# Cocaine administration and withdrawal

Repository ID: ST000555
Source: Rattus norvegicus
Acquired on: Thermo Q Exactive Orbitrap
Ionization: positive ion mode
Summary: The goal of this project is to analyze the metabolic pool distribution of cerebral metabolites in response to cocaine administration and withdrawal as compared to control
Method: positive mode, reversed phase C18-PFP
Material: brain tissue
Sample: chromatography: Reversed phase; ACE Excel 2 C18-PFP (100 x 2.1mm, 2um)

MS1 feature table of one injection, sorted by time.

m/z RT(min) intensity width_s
440.2 2.53 4.6e4 3
229.1 2.53 4.4e4 4
258.1 2.53 4.1e4 2
637.2 2.53 4.0e4 2
389.1 2.53 4.0e4 4
501.4 2.53 3.8e4 3
638.3 2.53 3.7e4 3
542.9 2.53 3.3e4 2
388.1 2.53 3.0e4 4
689.1 2.53 2.8e4 5
535.7 2.54 1.0e5 3
167.3 2.54 9.7e4 3
577.0 2.54 7.0e4 3
582.9 2.54 6.7e4 3
599.2 2.54 6.4e4 3
803.1 2.54 5.8e4 3
537.4 2.54 5.0e4 3
374.1 2.54 4.6e4 3
629.9 2.54 4.5e4 4
774.4 2.54 4.4e4 3
350.5 2.54 4.3e4 4
484.0 2.54 3.6e4 3
455.6 2.54 3.6e4 2
544.9 2.54 3.3e4 3
676.2 2.54 2.7e4 3
721.9 2.54 2.7e4 4
658.4 2.54 2.7e4 3
380.1 2.54 2.7e4 4
285.0 2.54 2.7e4 6
384.5 2.55 1.1e5 2
589.9 2.55 7.3e4 3
444.9 2.55 6.8e4 3
601.6 2.55 6.7e4 3
591.8 2.55 5.8e4 3
768.2 2.55 5.1e4 2
634.2 2.55 4.9e4 3
246.1 2.55 4.6e4 4
406.0 2.55 4.5e4 2
600.5 2.55 4.5e4 1
586.7 2.55 3.7e4 4
745.2 2.55 3.4e4 2
512.5 2.55 3.3e4 2
622.4 2.55 3.2e4 3
729.0 2.55 3.1e4 3
757.5 2.55 3.1e4 4
581.1 2.55 2.9e4 5
561.1 2.55 2.9e4 3
543.9 2.55 2.6e4 3
207.2 2.56 1.1e5 3
444.1 2.56 1.0e5 2
590.9 2.56 8.1e4 3
588.9 2.56 7.3e4 3
110.2 2.56 6.0e4 3
274.0 2.56 5.1e4 3
584.2 2.56 5.0e4 4
658.0 2.56 4.2e4 4
595.7 2.56 4.1e4 3
567.6 2.56 4.0e4 3
245.1 2.56 3.7e4 3
545.7 2.56 3.4e4 3
612.7 2.56 3.3e4 8
712.8 2.56 3.2e4 4
667.2 2.56 3.2e4 4
838.7 2.56 3.1e4 3
383.2 2.56 3.1e4 3
623.4 2.56 2.8e4 7
759.2 2.56 2.6e4 3
316.0 2.56 7.2e4 3
302.0 2.56 5.8e4 3
707.4 2.56 4.7e4 4
653.2 2.56 4.6e4 3
367.1 2.56 4.5e4 4
605.0 2.56 3.4e4 3
668.1 2.56 3.1e4 4
726.6 2.56 3.0e4 4
287.0 2.56 3.0e4 4
244.2 2.56 2.9e4 5
608.9 2.56 2.9e4 4
431.2 2.56 2.7e4 2
624.2 2.56 2.6e4 2
796.7 2.56 2.6e4 4
315.9 2.57 7.6e4 4
217.2 2.57 5.9e4 5
398.9 2.57 5.3e4 2
603.8 2.57 3.2e4 6
291.2 2.57 2.8e4 3
456.6 2.57 2.8e4 3
423.2 2.57 2.7e4 4
584.8 2.58 9.7e4 3
585.7 2.58 7.2e4 3
612.0 2.58 6.9e4 2
583.7 2.58 6.6e4 5
481.1 2.58 4.9e4 3
707.9 2.58 4.7e4 5
318.3 2.58 3.9e4 3
216.2 2.58 3.5e4 4
721.3 2.58 3.0e4 5
637.7 2.58 2.8e4 5
319.2 2.58 2.7e4 2
194.1 2.58 1.2e5 4
524.0 2.58 6.8e4 6
531.5 2.58 5.9e4 5
947.3 2.58 5.3e4 3
432.4 2.58 5.0e4 2
908.5 2.58 4.7e4 3
158.2 2.58 3.7e4 3
710.9 2.59 9.4e4 4
195.1 2.59 7.9e4 7
947.7 2.59 6.3e4 4
415.0 2.60 6.0e4 3
956.1 2.60 3.6e4 2
333.1 2.60 3.5e4 5
509.6 2.60 2.7e4 3
712.0 2.61 9.1e4 4
311.3 2.61 6.7e4 2
312.3 2.61 4.1e4 3
486.0 2.61 3.6e4 4
755.4 2.61 1.1e5 2
414.0 2.61 8.4e4 2
717.3 2.61 7.1e4 3
711.6 2.61 6.9e4 3
663.5 2.61 5.2e4 3
956.7 2.61 5.1e4 2
580.0 2.61 4.7e4 3
566.3 2.61 3.9e4 4
966.0 2.61 3.7e4 2
852.4 2.62 5.0e4 4
209.1 2.62 4.7e4 6
105.1 2.62 4.3e4 27
899.8 2.62 4.0e4 2
720.5 2.62 3.9e4 6
775.2 2.62 3.3e4 3
581.9 2.62 3.2e4 4
534.9 2.62 2.9e4 2
520.0 2.62 2.6e4 2
295.2 2.62 7.9e4 2
526.3 2.62 7.6e4 2
712.3 2.62 6.2e4 4
622.9 2.62 5.7e4 3
853.2 2.62 5.6e4 4
327.2 2.62 4.5e4 2
600.3 2.62 4.4e4 3
467.6 2.62 3.2e4 2
872.7 2.62 3.0e4 4
351.4 2.62 2.6e4 2
580.4 2.63 1.0e5 4
527.1 2.63 4.6e4 3
681.3 2.63 4.6e4 3
720.0 2.63 4.3e4 3
690.8 2.63 4.1e4 3
872.1 2.63 4.1e4 2
514.8 2.63 3.4e4 3
691.6 2.64 4.8e4 3
375.2 2.64 4.6e4 2
911.1 2.64 3.8e4 2
622.4 2.64 3.5e4 4
835.4 2.64 3.1e4 2
619.0 2.64 2.6e4 5
181.1 2.64 9.9e4 7
502.4 2.64 8.2e4 2
489.0 2.64 5.1e4 3
224.1 2.64 3.8e4 4
162.1 2.64 3.6e4 7
836.3 2.64 3.3e4 4
530.5 2.64 2.9e4 3
529.6 2.64 2.8e4 3
834.8 2.65 6.1e4 5
756.9 2.65 4.8e4 2
523.5 2.65 4.1e4 4
172.2 2.65 3.6e4 6
580.8 2.65 3.2e4 2
488.6 2.66 1.0e5 3
627.6 2.66 9.4e4 2
212.2 2.66 6.1e4 5
268.0 2.66 4.9e4 4
403.3 2.66 4.6e4 3
765.2 2.66 3.9e4 3
757.5 2.66 2.9e4 3
267.8 2.66 8.8e4 2
251.2 2.66 7.2e4 2
651.6 2.66 3.7e4 3
598.5 2.67 4.5e4 3
688.3 2.67 3.2e4 2
587.9 2.67 3.1e4 5
713.3 2.67 3.1e4 3
644.1 2.67 2.7e4 3
579.8 2.67 2.7e4 2
751.6 2.68 9.1e4 2
597.9 2.68 8.7e4 2
232.1 2.68 5.2e4 3
451.9 2.68 5.0e4 2
350.1 2.68 5.0e4 4
856.4 2.68 4.1e4 4
674.1 2.68 4.5e4 4
896.2 2.68 4.4e4 6
539.6 2.68 4.3e4 2
262.0 2.68 4.1e4 3
722.1 2.68 3.6e4 3
428.0 2.68 3.4e4 2
936.4 2.68 3.3e4 5
